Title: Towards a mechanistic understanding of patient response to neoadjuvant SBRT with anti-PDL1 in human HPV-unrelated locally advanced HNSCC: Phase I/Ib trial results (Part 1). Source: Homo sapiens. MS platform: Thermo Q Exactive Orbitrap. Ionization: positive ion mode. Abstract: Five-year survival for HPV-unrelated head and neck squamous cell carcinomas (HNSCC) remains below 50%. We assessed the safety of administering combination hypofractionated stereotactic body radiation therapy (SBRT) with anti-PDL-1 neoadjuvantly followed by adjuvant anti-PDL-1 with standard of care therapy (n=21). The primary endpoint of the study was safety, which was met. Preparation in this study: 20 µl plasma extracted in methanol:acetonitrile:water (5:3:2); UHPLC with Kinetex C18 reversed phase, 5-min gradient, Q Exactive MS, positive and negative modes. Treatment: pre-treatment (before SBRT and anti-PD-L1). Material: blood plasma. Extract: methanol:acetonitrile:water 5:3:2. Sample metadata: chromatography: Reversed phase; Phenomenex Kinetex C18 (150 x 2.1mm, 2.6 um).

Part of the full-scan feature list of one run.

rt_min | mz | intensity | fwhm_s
4.07 | 302.019 | 1.2e6 | 13
4.07 | 84.045 | 5.2e5 | 3
4.07 | 137.046 | 3.5e5 | 20
4.09 | 347.012 | 2.3e6 | 13
4.09 | 930.189 | 8.3e5 | 9
4.09 | 247.092 | 8.3e5 | 25
4.09 | 351.012 | 6.0e5 | 12
4.09 | 580.094 | 4.5e5 | 9
4.09 | 74.097 | 7.7e5 | 4
4.09 | 295.926 | 3.7e5 | 2
4.09 | 290.308 | 3.7e5 | 2
4.09 | 176.055 | 3.4e5 | 24
4.09 | 123.055 | 3.0e5 | 15
4.10 | 641.107 | 3.3e5 | 5
4.11 | 346.009 | 2.2e7 | 13
4.11 | 638.099 | 4.6e6 | 12
4.11 | 344.013 | 1.5e6 | 13
4.11 | 381.985 | 9.3e5 | 8
4.11 | 367.991 | 6.9e5 | 9
4.11 | 691.010 | 5.0e5 | 6
4.11 | 166.026 | 4.0e5 | 21
4.11 | 931.192 | 3.5e5 | 11
4.11 | 708.037 | 3.3e5 | 5
4.11 | 113.060 | 4.3e5 | 5
4.15 | 84.045 | 6.8e5 | 4
4.15 | 143.081 | 4.3e5 | 16
4.15 | 127.039 | 7.9e5 | 19
4.17 | 315.079 | 1.1e7 | 53
4.17 | 154.990 | 7.3e5 | 20
4.17 | 84.045 | 6.8e5 | 2
4.18 | 113.060 | 4.7e5 | 4
4.19 | 189.087 | 2.3e6 | 32
4.19 | 110.020 | 1.0e6 | 17
4.19 | 88.076 | 3.2e5 | 15
4.19 | 126.055 | 3.2e5 | 21
4.25 | 102.055 | 5.9e5 | 4
4.29 | 104.107 | 1.3e6 | 3
4.29 | 331.053 | 5.1e5 | 35
4.29 | 102.055 | 5.1e5 | 2
4.29 | 331.044 | 4.9e5 | 31
4.29 | 175.031 | 3.7e5 | 27
4.34 | 102.055 | 4.4e5 | 2
4.57 | 104.107 | 1.8e6 | 4
4.85 | 111.044 | 7.8e5 | 2
4.85 | 127.039 | 2.3e6 | 2
4.85 | 143.034 | 6.8e5 | 2
4.85 | 110.060 | 6.6e5 | 2
4.85 | 129.055 | 5.4e5 | 2
